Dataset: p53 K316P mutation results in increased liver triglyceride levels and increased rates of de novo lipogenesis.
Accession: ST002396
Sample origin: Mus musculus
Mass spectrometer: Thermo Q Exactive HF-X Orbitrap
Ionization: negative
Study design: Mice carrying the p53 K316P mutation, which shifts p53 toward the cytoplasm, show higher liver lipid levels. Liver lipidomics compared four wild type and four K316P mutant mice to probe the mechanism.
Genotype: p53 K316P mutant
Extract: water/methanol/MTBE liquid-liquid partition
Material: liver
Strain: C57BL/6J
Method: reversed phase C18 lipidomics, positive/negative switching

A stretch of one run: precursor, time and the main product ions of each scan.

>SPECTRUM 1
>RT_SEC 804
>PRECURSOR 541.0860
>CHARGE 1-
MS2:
497.0954 | 100
213.0139 | 82
302.2370 | 12
195.0232 | 7
61.0102 | 7
212.9922 | 6
292.2741 | 4
$$$$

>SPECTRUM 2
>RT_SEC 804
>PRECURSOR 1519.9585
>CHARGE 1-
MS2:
279.2330 | 100
152.9948 | 38
281.2475 | 22
415.2243 | 12
710.6774 | 10
156.8062 | 7
141.8282 | 7
$$$$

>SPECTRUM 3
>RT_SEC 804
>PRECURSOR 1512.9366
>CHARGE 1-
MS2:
279.2324 | 100
280.2359 | 29
302.2379 | 23
152.9954 | 19
305.2481 | 14
583.4877 | 9
415.2203 | 9
253.2156 | 9
105.4774 | 9
134.9847 | 8
108.0231 | 8
107.8154 | 7
122.0678 | 7
111.0956 | 7
$$$$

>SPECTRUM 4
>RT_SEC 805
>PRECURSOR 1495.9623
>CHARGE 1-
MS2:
279.2330 | 100
152.9951 | 26
305.2482 | 18
415.2264 | 14
1495.9547 | 8
879.4569 | 6
853.4349 | 5
302.1887 | 4
254.9439 | 4
310.9710 | 3
591.2078 | 2
441.2406 | 2
$$$$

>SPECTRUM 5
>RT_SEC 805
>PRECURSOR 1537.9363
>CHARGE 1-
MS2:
279.2328 | 100
152.9950 | 19
415.2259 | 12
1469.9274 | 9
853.4385 | 8
254.9431 | 4
536.3457 | 2
591.2162 | 2
835.7215 | 2
1056.8679 | 2
$$$$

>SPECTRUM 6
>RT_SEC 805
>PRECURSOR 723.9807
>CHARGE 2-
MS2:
279.2330 | 100
280.2361 | 14
152.9950 | 12
415.2259 | 6
$$$$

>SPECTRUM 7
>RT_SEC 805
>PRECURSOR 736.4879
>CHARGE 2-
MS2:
279.2329 | 100
305.2488 | 31
152.9951 | 13
280.2366 | 9
415.2258 | 8
302.1864 | 4
712.0463 | 4
472.9171 | 3
146.5334 | 3
215.4226 | 3
470.6199 | 3
139.3857 | 3
340.9675 | 3
$$$$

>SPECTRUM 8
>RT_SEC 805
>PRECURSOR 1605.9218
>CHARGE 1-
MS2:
279.2329 | 100
152.9950 | 18
853.4373 | 15
712.1729 | 10
1323.8701 | 9
755.7793 | 8
415.2258 | 8
1366.9301 | 8
1469.9089 | 8
1364.5309 | 7
165.8595 | 6
$$$$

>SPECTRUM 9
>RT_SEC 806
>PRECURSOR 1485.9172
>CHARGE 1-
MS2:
279.2334 | 100
1485.9253 | 25
152.9957 | 18
415.2244 | 14
869.4144 | 7
302.2385 | 6
1223.7010 | 5
268.9640 | 4
706.1483 | 4
195.8167 | 4
1255.6805 | 3
104.8542 | 3
237.0835 | 3
623.5845 | 3
$$$$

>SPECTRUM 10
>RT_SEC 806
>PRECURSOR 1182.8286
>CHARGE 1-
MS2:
709.8448 | 100
197.1296 | 75
165.8354 | 59
142.6935 | 48
$$$$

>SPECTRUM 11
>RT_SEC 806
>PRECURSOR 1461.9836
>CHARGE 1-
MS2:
279.2331 | 100
152.9951 | 36
415.2257 | 22
293.2489 | 15
433.2397 | 8
709.8857 | 7
709.4791 | 6
852.1150 | 6
$$$$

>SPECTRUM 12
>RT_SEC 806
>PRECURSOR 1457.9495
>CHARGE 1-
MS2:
279.2331 | 100
267.2328 | 29
152.9954 | 29
711.3919 | 13
415.2258 | 12
1038.1774 | 12
945.1672 | 10
310.9729 | 9
360.0909 | 9
$$$$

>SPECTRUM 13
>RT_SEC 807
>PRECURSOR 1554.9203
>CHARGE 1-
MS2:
279.2324 | 100
152.9947 | 34
280.2363 | 25
605.1877 | 13
711.3995 | 11
765.6361 | 11
332.4522 | 10
142.8213 | 10
254.9484 | 10
184.5878 | 10
299.0481 | 9
$$$$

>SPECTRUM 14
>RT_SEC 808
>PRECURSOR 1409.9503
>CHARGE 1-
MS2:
279.2329 | 100
152.9951 | 70
708.8206 | 35
253.2181 | 35
162.0459 | 31
169.0300 | 26
206.8139 | 25
162.9528 | 25
108.0403 | 24
$$$$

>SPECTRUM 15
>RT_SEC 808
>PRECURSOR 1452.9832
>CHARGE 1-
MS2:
279.2325 | 100
280.2370 | 91
152.9948 | 58
281.2415 | 43
861.4298 | 16
415.2238 | 15
1350.4672 | 15
$$$$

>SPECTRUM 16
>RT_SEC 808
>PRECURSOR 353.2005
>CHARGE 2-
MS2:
353.2005 | 100
96.9589 | 35
216.4866 | 11
312.9897 | 5
332.9841 | 4
292.9820 | 4
60.7580 | 4
266.9872 | 3
270.4325 | 3
74.2331 | 3
55.0370 | 3
302.4259 | 2
100.9825 | 2
128.4838 | 2
$$$$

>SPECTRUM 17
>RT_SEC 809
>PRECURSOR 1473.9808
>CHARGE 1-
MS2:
279.2329 | 100
152.9949 | 43
415.2257 | 21
281.2484 | 14
305.2493 | 11
433.2351 | 9
303.2324 | 7
217.0269 | 5
280.2369 | 4
695.4631 | 3
697.4860 | 3
721.4829 | 2
$$$$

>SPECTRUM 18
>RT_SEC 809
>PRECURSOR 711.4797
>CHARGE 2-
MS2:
279.2331 | 100
253.2167 | 50
281.2483 | 49
152.9948 | 19
280.2370 | 14
302.2364 | 12
415.2264 | 8
253.2424 | 5
254.2200 | 5
389.2106 | 4
1005.7287 | 4
895.3311 | 4
932.7882 | 4
932.5424 | 4
275.1015 | 4
328.9868 | 4
305.1931 | 4
103.3389 | 4
115.0773 | 3
102.7132 | 3
$$$$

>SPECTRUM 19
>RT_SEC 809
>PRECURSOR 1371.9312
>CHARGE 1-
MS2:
253.2186 | 100
152.9950 | 78
281.2486 | 76
227.2015 | 72
279.2345 | 66
483.4677 | 38
302.2291 | 36
788.7155 | 34
363.1961 | 34
505.4034 | 27
97.0501 | 24
$$$$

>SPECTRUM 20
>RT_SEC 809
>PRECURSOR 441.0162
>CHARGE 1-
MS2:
441.0161 | 100
96.9590 | 15
302.1944 | 6
149.8747 | 5
274.1716 | 5
336.0208 | 5
250.1165 | 4
$$$$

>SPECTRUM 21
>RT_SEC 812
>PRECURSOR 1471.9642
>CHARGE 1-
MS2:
279.2333 | 100
152.9952 | 27
281.2489 | 23
415.2269 | 11
1471.9528 | 8
855.4543 | 6
853.4460 | 6
254.9445 | 6
280.2360 | 3
310.9706 | 2
214.9519 | 2
134.9846 | 2
$$$$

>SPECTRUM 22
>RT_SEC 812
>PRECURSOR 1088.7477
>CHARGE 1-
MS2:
197.1294 | 100
155.0816 | 64
256.2032 | 57
1088.7428 | 50
143.1176 | 40
712.1597 | 34
257.1621 | 29
1061.5724 | 28
893.6426 | 28
$$$$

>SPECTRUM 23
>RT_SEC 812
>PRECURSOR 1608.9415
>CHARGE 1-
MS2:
279.2327 | 100
1472.9352 | 33
280.2360 | 27
152.9949 | 27
281.2490 | 26
712.3166 | 17
648.8873 | 16
415.2253 | 15
242.6998 | 13
259.5418 | 13
176.7558 | 13
548.1752 | 12
255.9337 | 12
$$$$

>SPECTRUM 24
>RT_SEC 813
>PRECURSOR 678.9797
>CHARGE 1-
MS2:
166.9919 | 100
314.9864 | 17
678.9760 | 9
61.0105 | 7
61.0133 | 6
309.9783 | 4
306.9811 | 4
$$$$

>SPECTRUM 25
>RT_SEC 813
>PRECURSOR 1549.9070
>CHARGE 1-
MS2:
304.8933 | 100
279.2326 | 99
218.5785 | 89
360.9206 | 73
623.1472 | 72
342.9062 | 65
207.4970 | 38
131.4283 | 33
$$$$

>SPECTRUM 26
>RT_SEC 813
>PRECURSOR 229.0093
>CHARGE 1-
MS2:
229.0093 | 100
$$$$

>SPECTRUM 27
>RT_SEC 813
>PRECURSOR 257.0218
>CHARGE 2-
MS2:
213.0143 | 100
257.0255 | 62
216.9899 | 20
236.9965 | 13
217.9330 | 11
228.9897 | 10
61.0060 | 9
188.9967 | 8
209.0036 | 7
192.9872 | 7
230.2339 | 7
168.2844 | 7
184.7054 | 7
$$$$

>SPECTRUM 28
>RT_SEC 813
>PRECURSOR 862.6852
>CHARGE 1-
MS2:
61.0037 | 100
213.0150 | 77
61.0007 | 52
847.9874 | 48
188.8777 | 46
195.0403 | 41
452.3134 | 41
$$$$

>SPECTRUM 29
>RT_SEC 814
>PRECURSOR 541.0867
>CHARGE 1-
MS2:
497.0966 | 100
213.0142 | 97
195.0236 | 11
257.0040 | 9
231.0265 | 4
385.8022 | 4
$$$$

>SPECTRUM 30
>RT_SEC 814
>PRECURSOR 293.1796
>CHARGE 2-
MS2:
293.1797 | 100
96.9591 | 48
193.1590 | 6
229.0291 | 3
252.9893 | 2
249.1873 | 2
218.9333 | 2
242.9873 | 2
192.1145 | 2
92.9946 | 1
272.9974 | 1
136.0888 | 1
$$$$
